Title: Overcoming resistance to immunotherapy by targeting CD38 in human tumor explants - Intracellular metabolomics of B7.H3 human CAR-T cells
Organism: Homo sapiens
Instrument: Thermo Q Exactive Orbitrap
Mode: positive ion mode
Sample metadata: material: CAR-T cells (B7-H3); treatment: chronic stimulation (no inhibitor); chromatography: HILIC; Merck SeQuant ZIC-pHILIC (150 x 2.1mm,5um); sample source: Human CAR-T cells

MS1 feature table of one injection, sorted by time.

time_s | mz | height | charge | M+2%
359 | 300.119 | 2.2e5 | - | -
360 | 118.090 | 1.3e6 | - | -
360 | 139.124 | 3.7e5 | - | -
360 | 118.101 | 2.4e5 | - | -
360 | 139.127 | 2.2e5 | - | -
362 | 133.099 | 2.7e5 | - | -
362 | 235.165 | 2.5e5 | - | -
362 | 212.165 | 2.3e5 | - | -
363 | 291.070 | 4.5e5 | - | -
363 | 132.108 | 3.7e5 | - | -
363 | 278.087 | 2.9e5 | - | -
364 | 119.084 | 6.2e5 | - | -
364 | 199.181 | 3.7e5 | - | -
365 | 239.067 | 6.0e5 | - | -
365 | 118.093 | 2.4e5 | - | -
366 | 185.165 | 2.0e6 | 1 | -
367 | 248.150 | 3.3e5 | - | -
369 | 277.103 | 2.1e6 | 1 | -
369 | 140.068 | 1.3e6 | - | -
369 | 228.098 | 9.3e5 | - | -
369 | 259.093 | 5.4e5 | - | -
369 | 174.124 | 4.6e5 | - | -
370 | 90.066 | 1.3e6 | - | -
370 | 251.103 | 2.6e5 | - | -
370 | 313.151 | 2.2e5 | - | -
371 | 327.103 | 2.2e5 | - | -
372 | 331.114 | 6.8e5 | - | -
372 | 217.104 | 2.5e5 | - | -
373 | 171.028 | 5.0e5 | - | -
373 | 185.056 | 3.9e5 | - | -
373 | 156.051 | 2.8e5 | - | -
374 | 276.119 | 3.4e5 | - | -
376 | 328.121 | 1.0e6 | - | -
376 | 239.087 | 6.9e5 | - | -
376 | 118.065 | 3.5e5 | - | -
377 | 322.107 | 4.1e5 | - | -
378 | 146.060 | 4.1e5 | - | -
379 | 185.065 | 1.4e6 | - | -
379 | 107.066 | 7.1e5 | - | -
379 | 145.072 | 5.4e5 | - | -
379 | 159.092 | 3.4e5 | - | -
379 | 144.081 | 2.5e5 | - | -
380 | 104.053 | 1.3e6 | - | -
380 | 152.054 | 1.1e6 | - | -
380 | 155.075 | 4.9e5 | - | -
380 | 307.077 | 4.6e5 | - | -
380 | 200.036 | 2.9e5 | - | -
380 | 204.100 | 2.8e5 | - | -
381 | 229.099 | 3.3e5 | - | -
381 | 311.119 | 2.2e5 | - | -
383 | 73.076 | 2.2e6 | - | -
383 | 154.098 | 2.2e6 | - | -
383 | 151.098 | 2.1e6 | - | -
383 | 170.093 | 2.1e6 | - | -
383 | 136.087 | 2.0e6 | - | -
383 | 179.093 | 1.9e6 | - | -
383 | 117.066 | 1.9e6 | - | -
383 | 126.066 | 1.9e6 | - | -
383 | 97.076 | 1.9e6 | - | -
383 | 125.082 | 1.8e6 | - | -
383 | 152.082 | 1.7e6 | - | -
383 | 113.071 | 1.6e6 | - | -
383 | 193.109 | 1.6e6 | - | -
383 | 128.082 | 1.6e6 | - | -
383 | 163.098 | 1.5e6 | - | -
383 | 155.093 | 1.5e6 | - | -
383 | 114.066 | 1.3e6 | - | -
383 | 167.093 | 1.3e6 | - | -
383 | 149.082 | 1.2e6 | - | -
383 | 156.077 | 1.2e6 | 1 | 27
383 | 131.082 | 1.2e6 | - | -
383 | 140.045 | 1.1e6 | - | -
383 | 182.093 | 1.1e6 | - | -
383 | 139.098 | 1.0e6 | - | -
383 | 127.087 | 1.0e6 | - | -
383 | 169.109 | 9.9e5 | - | -
383 | 143.082 | 9.8e5 | - | -
383 | 157.097 | 9.7e5 | - | -
383 | 115.087 | 9.6e5 | - | -
383 | 102.066 | 9.3e5 | - | -
383 | 175.098 | 9.3e5 | - | -
383 | 165.077 | 9.0e5 | - | -
383 | 181.109 | 8.8e5 | - | -
383 | 153.077 | 8.7e5 | - | -
383 | 123.067 | 8.6e5 | - | -
383 | 150.103 | 8.4e5 | - | -
383 | 209.104 | 8.3e5 | - | -
383 | 164.093 | 8.2e5 | - | -
383 | 220.120 | 8.0e5 | - | -
383 | 191.093 | 7.9e5 | - | -
383 | 129.066 | 7.9e5 | - | -
383 | 177.114 | 7.8e5 | - | -
383 | 168.077 | 7.7e5 | - | -
383 | 165.114 | 7.7e5 | - | -
383 | 126.103 | 7.5e5 | - | -
383 | 168.113 | 7.3e5 | - | -
383 | 164.082 | 7.2e5 | - | -
383 | 139.087 | 7.2e5 | - | -
383 | 172.067 | 7.2e5 | - | -
383 | 158.093 | 7.2e5 | - | -
383 | 194.104 | 7.2e5 | - | -
383 | 148.087 | 7.1e5 | - | -
383 | 157.072 | 7.1e5 | - | -
383 | 195.088 | 7.0e5 | - | -
383 | 142.061 | 7.0e5 | - | -
383 | 107.061 | 6.8e5 | - | -
383 | 111.092 | 6.8e5 | - | -
383 | 85.076 | 6.5e5 | - | -
383 | 99.055 | 6.3e5 | - | -
383 | 208.119 | 6.0e5 | - | -
383 | 217.119 | 5.7e5 | - | -
383 | 202.109 | 5.5e5 | - | -
383 | 232.120 | 5.4e5 | - | -
383 | 178.098 | 5.4e5 | - | -
383 | 153.114 | 5.4e5 | - | -
383 | 156.079 | 5.2e5 | - | -
383 | 218.104 | 5.1e5 | - | -
383 | 89.071 | 5.0e5 | - | -
383 | 188.103 | 4.5e5 | - | -
383 | 282.120 | 4.5e5 | - | -
383 | 183.124 | 4.4e5 | - | -
383 | 188.093 | 4.4e5 | - | -
383 | 114.055 | 4.2e5 | - | -
383 | 233.114 | 3.7e5 | - | -
383 | 156.081 | 3.7e5 | - | -
383 | 180.077 | 3.6e5 | - | -
383 | 150.066 | 3.4e5 | - | -
383 | 134.072 | 3.4e5 | - | -
383 | 169.097 | 3.3e5 | - | -
383 | 198.124 | 2.9e5 | - | -
383 | 272.125 | 2.8e5 | - | -
383 | 100.051 | 2.6e5 | - | -
384 | 137.071 | 1.7e6 | 1 | -
384 | 151.062 | 1.2e6 | - | -
384 | 240.156 | 2.5e5 | - | -
384 | 316.223 | 2.2e5 | - | -
385 | 253.080 | 9.2e5 | - | -
390 | 118.123 | 1.3e6 | - | -
390 | 178.123 | 1.0e6 | - | -
390 | 87.044 | 1.0e6 | - | -
390 | 90.092 | 7.3e5 | - | -
390 | 273.108 | 6.9e5 | - | -
390 | 208.108 | 5.6e5 | - | -
390 | 156.066 | 4.9e5 | - | -
390 | 212.056 | 4.9e5 | - | -
390 | 168.085 | 4.4e5 | - | -
390 | 72.045 | 3.8e5 | - | -
390 | 231.124 | 3.3e5 | - | -
391 | 230.103 | 5.6e5 | - | -
393 | 104.107 | 5.9e5 | - | -
393 | 138.077 | 2.2e5 | - | -
394 | 244.093 | 1.3e6 | 1 | -
394 | 221.114 | 9.7e5 | - | -
394 | 263.124 | 6.4e5 | - | -
394 | 170.118 | 5.9e5 | - | -
395 | 147.077 | 3.4e5 | - | -
395 | 297.108 | 3.3e5 | - | -
395 | 216.098 | 2.2e5 | - | -
397 | 189.087 | 1.6e6 | 1 | -
400 | 128.954 | 1.8e6 | - | -
400 | 204.135 | 1.2e6 | 1 | -
400 | 74.060 | 5.3e5 | - | -
400 | 165.103 | 4.7e5 | - | -
400 | 269.114 | 3.0e5 | - | -
400 | 157.170 | 2.4e5 | - | -
400 | 197.093 | 2.3e5 | - | -
401 | 186.160 | 1.3e6 | - | -
401 | 261.108 | 4.5e5 | - | -
401 | 196.145 | 3.3e5 | - | -
403 | 312.111 | 5.0e5 | - | -
404 | 214.119 | 1.2e6 | - | -
404 | 248.151 | 4.2e5 | - | -
404 | 255.109 | 2.3e5 | - | -
405 | 177.087 | 6.8e5 | - | -
405 | 249.135 | 2.7e5 | - | -
407 | 225.135 | 2.0e6 | 1 | -
407 | 205.105 | 1.4e6 | - | -
407 | 102.092 | 2.3e5 | - | -
408 | 167.101 | 8.6e5 | - | -
408 | 145.072 | 7.7e5 | - | -
408 | 152.057 | 6.5e5 | - | -
408 | 133.072 | 5.8e5 | - | -
410 | 200.053 | 8.0e5 | - | -
410 | 243.061 | 7.9e5 | - | -
410 | 146.045 | 6.3e5 | - | -
410 | 457.144 | 2.2e5 | - | -
411 | 134.081 | 3.6e5 | - | -
412 | 196.004 | 7.2e5 | - | -
413 | 188.056 | 5.6e5 | - | -
413 | 218.988 | 5.6e5 | - | -
413 | 335.107 | 4.4e5 | - | -
413 | 132.095 | 2.5e5 | - | -
414 | 181.029 | 8.9e5 | - | -
414 | 186.088 | 3.7e5 | - | -
414 | 176.092 | 3.0e5 | - | -
415 | 328.160 | 6.0e5 | - | -
415 | 203.139 | 5.1e5 | - | -
415 | 194.103 | 5.1e5 | - | -
415 | 164.092 | 2.5e5 | - | -
417 | 140.002 | 3.0e5 | - | -
418 | 331.064 | 1.5e6 | 1 | -
418 | 165.051 | 1.4e6 | 1 | -
418 | 148.097 | 8.2e5 | - | -
418 | 170.129 | 6.2e5 | - | -
418 | 239.107 | 4.6e5 | - | -
418 | 157.134 | 3.8e5 | - | -
418 | 211.012 | 3.7e5 | - | -
418 | 104.993 | 3.3e5 | - | -
418 | 125.108 | 3.2e5 | - | -
418 | 268.999 | 2.7e5 | - | -
418 | 236.064 | 2.6e5 | - | -
418 | 183.124 | 2.2e5 | - | -
419 | 201.040 | 1.4e6 | - | -
419 | 225.087 | 6.6e5 | - | -
419 | 267.059 | 6.1e5 | - | -
419 | 319.052 | 5.9e5 | - | -
419 | 174.014 | 5.7e5 | - | -
419 | 362.146 | 5.0e5 | - | -
419 | 312.120 | 3.9e5 | - | -
419 | 328.114 | 3.1e5 | - | -
419 | 361.125 | 2.8e5 | - | -
419 | 241.119 | 2.6e5 | - | -
419 | 244.129 | 2.5e5 | - | -
419 | 300.119 | 2.2e5 | - | -
420 | 214.082 | 2.2e6 | - | -
420 | 350.099 | 2.0e6 | 1 | -
420 | 289.103 | 1.9e6 | 1 | -
420 | 323.088 | 1.7e6 | 1 | -
420 | 259.093 | 9.4e5 | - | -
420 | 273.072 | 9.1e5 | - | -
420 | 284.134 | 8.3e5 | - | -
420 | 300.057 | 7.7e5 | - | -
420 | 162.076 | 7.2e5 | - | -
420 | 222.097 | 7.2e5 | - | -
420 | 298.054 | 6.4e5 | - | -
420 | 286.104 | 6.3e5 | - | -
420 | 272.088 | 5.5e5 | - | -
420 | 151.087 | 5.0e5 | - | -
420 | 227.067 | 4.8e5 | - | -
420 | 243.098 | 4.6e5 | - | -
420 | 246.074 | 4.5e5 | - | -
420 | 108.068 | 4.4e5 | - | -
420 | 107.061 | 4.4e5 | - | -
420 | 274.140 | 4.0e5 | - | -
420 | 303.119 | 4.0e5 | - | -
420 | 119.016 | 3.8e5 | - | -
420 | 367.151 | 3.4e5 | - | -
420 | 271.092 | 3.4e5 | - | -
420 | 333.093 | 3.2e5 | - | -
420 | 244.082 | 2.9e5 | - | -
420 | 296.088 | 2.9e5 | - | -
420 | 242.065 | 2.9e5 | - | -
420 | 267.108 | 2.8e5 | - | -
420 | 272.124 | 2.6e5 | - | -
420 | 267.098 | 2.6e5 | - | -
420 | 422.168 | 2.5e5 | - | -
420 | 252.097 | 2.5e5 | - | -
420 | 270.059 | 2.4e5 | - | -
420 | 378.115 | 2.3e5 | - | -
420 | 419.316 | 2.2e5 | - | -
420 | 266.114 | 2.2e5 | - | -
421 | 124.063 | 2.2e6 | - | -
421 | 171.077 | 2.2e6 | 1 | -
421 | 154.050 | 2.1e6 | - | -
421 | 149.071 | 1.9e6 | - | -
421 | 121.076 | 1.8e6 | - | -
421 | 220.082 | 1.5e6 | - | -
421 | 186.040 | 1.5e6 | - | -
421 | 199.072 | 1.4e6 | - | -
421 | 172.024 | 1.3e6 | - | -
421 | 317.098 | 1.3e6 | - | -
421 | 353.119 | 1.2e6 | - | -
421 | 109.040 | 1.2e6 | - | -
421 | 229.082 | 1.2e6 | - | -
421 | 195.077 | 1.1e6 | - | -
421 | 296.098 | 1.0e6 | - | -
421 | 295.115 | 9.6e5 | - | -
421 | 354.104 | 8.7e5 | - | -
421 | 316.114 | 8.7e5 | - | -
421 | 239.067 | 8.5e5 | - | -
421 | 467.182 | 8.2e5 | - | -
421 | 130.087 | 6.8e5 | - | -
421 | 206.066 | 6.3e5 | - | -
421 | 428.142 | 6.2e5 | - | -
421 | 224.077 | 5.8e5 | - | -
421 | 192.051 | 5.6e5 | - | -
421 | 126.055 | 5.5e5 | - | -
421 | 194.093 | 5.0e5 | - | -
421 | 113.035 | 4.7e5 | - | -
421 | 248.077 | 4.7e5 | - | -
421 | 314.135 | 4.5e5 | - | -
421 | 298.104 | 4.4e5 | - | -
421 | 144.066 | 3.8e5 | - | -
421 | 285.120 | 3.8e5 | - | -
421 | 211.072 | 3.8e5 | - | -
421 | 206.090 | 3.7e5 | - | -
421 | 357.141 | 3.4e5 | - | -
421 | 193.009 | 3.4e5 | - | -
421 | 401.072 | 3.2e5 | - | -
421 | 197.056 | 3.2e5 | - | -
421 | 258.074 | 3.1e5 | - | -
421 | 279.059 | 3.0e5 | - | -
421 | 255.062 | 2.9e5 | - | -
421 | 404.130 | 2.8e5 | - | -
421 | 279.098 | 2.8e5 | - | -
421 | 290.087 | 2.6e5 | - | -
421 | 166.061 | 2.5e5 | - | -
421 | 306.082 | 2.5e5 | - | -
421 | 268.093 | 2.5e5 | - | -
421 | 226.071 | 2.3e5 | - | -
422 | 391.088 | 1.3e6 | 1 | -
422 | 386.120 | 9.7e5 | 1 | -
422 | 238.082 | 8.5e5 | - | -
422 | 357.093 | 7.5e5 | - | -
422 | 274.080 | 7.2e5 | - | -
422 | 375.103 | 6.4e5 | - | -
422 | 125.035 | 6.2e5 | - | -
422 | 121.040 | 5.6e5 | - | -
422 | 174.076 | 5.2e5 | - | -
422 | 194.066 | 4.9e5 | - | -
422 | 297.070 | 4.7e5 | - | -
422 | 186.124 | 4.4e5 | - | -
422 | 261.145 | 4.2e5 | - | -
422 | 155.045 | 4.0e5 | - | -
422 | 387.104 | 3.9e5 | - | -
422 | 341.098 | 3.8e5 | - | -
422 | 338.099 | 3.6e5 | - | -
422 | 258.061 | 3.6e5 | - | -
422 | 359.109 | 3.5e5 | - | -
422 | 414.115 | 3.5e5 | - | -
422 | 241.082 | 3.3e5 | - | -
422 | 158.045 | 3.1e5 | - | -
422 | 169.098 | 3.1e5 | - | -
422 | 271.104 | 3.0e5 | - | -
422 | 325.103 | 2.7e5 | - | -
422 | 368.109 | 2.6e5 | - | -
422 | 272.076 | 2.6e5 | - | -
422 | 356.109 | 2.5e5 | - | -
422 | 313.067 | 2.3e5 | - | -
424 | 369.093 | 2.1e6 | 1 | -
424 | 231.062 | 3.2e5 | - | -
424 | 274.104 | 2.9e5 | - | -
424 | 260.077 | 2.5e5 | - | -
424 | 180.077 | 2.4e5 | - | -
424 | 184.072 | 2.4e5 | - | -
424 | 307.114 | 2.4e5 | - | -
424 | 310.067 | 2.3e5 | - | -
425 | 322.104 | 2.2e6 | 1 | -
425 | 296.149 | 5.6e5 | - | -
425 | 187.108 | 5.0e5 | - | -
425 | 328.078 | 4.4e5 | - | -
425 | 229.119 | 3.5e5 | - | -
425 | 278.114 | 2.4e5 | - | -
425 | 276.119 | 2.2e5 | - | -
426 | 244.093 | 9.1e5 | - | -
426 | 290.135 | 6.1e5 | - | -
426 | 200.056 | 4.8e5 | - | -
426 | 179.043 | 3.9e5 | - | -
426 | 138.067 | 3.8e5 | - | -
426 | 171.040 | 3.8e5 | - | -
426 | 233.066 | 3.4e5 | - | -
426 | 332.079 | 3.2e5 | - | -
426 | 160.097 | 3.1e5 | - | -
426 | 174.040 | 3.0e5 | - | -
426 | 294.082 | 2.9e5 | - | -
426 | 182.049 | 2.7e5 | - | -
426 | 362.232 | 2.4e5 | - | -
426 | 118.090 | 2.2e5 | - | -
427 | 120.060 | 7.4e5 | - | -
427 | 172.116 | 6.5e5 | - | -
427 | 260.124 | 3.7e5 | - | -
427 | 165.127 | 3.3e5 | - | -
427 | 171.090 | 2.6e5 | - | -
427 | 158.058 | 2.3e5 | - | -
427 | 159.113 | 2.2e5 | - | -
428 | 123.097 | 1.6e6 | - | -
428 | 207.124 | 5.1e5 | - | -
429 | 339.130 | 1.5e6 | - | -
429 | 297.120 | 1.5e6 | 1 | 33
429 | 203.067 | 6.0e5 | - | -
429 | 120.059 | 3.9e5 | - | -
429 | 188.103 | 3.0e5 | - | -
430 | 194.085 | 1.5e6 | 1 | 11
430 | 113.071 | 1.4e6 | - | -
430 | 73.076 | 1.2e6 | - | -
430 | 325.064 | 1.2e6 | 1 | -
430 | 112.087 | 1.0e6 | - | -
430 | 205.082 | 6.9e5 | - | -
430 | 140.082 | 6.3e5 | - | -
430 | 98.071 | 5.9e5 | - | -
430 | 110.072 | 5.0e5 | - | -
430 | 137.082 | 4.7e5 | - | -
430 | 233.113 | 4.3e5 | - | -
430 | 161.092 | 4.1e5 | - | -
430 | 76.088 | 3.6e5 | - | -
430 | 97.076 | 3.5e5 | - | -
430 | 212.085 | 3.1e5 | - | -
430 | 179.093 | 3.0e5 | - | -
430 | 149.082 | 2.9e5 | - | -
430 | 282.084 | 2.9e5 | - | -
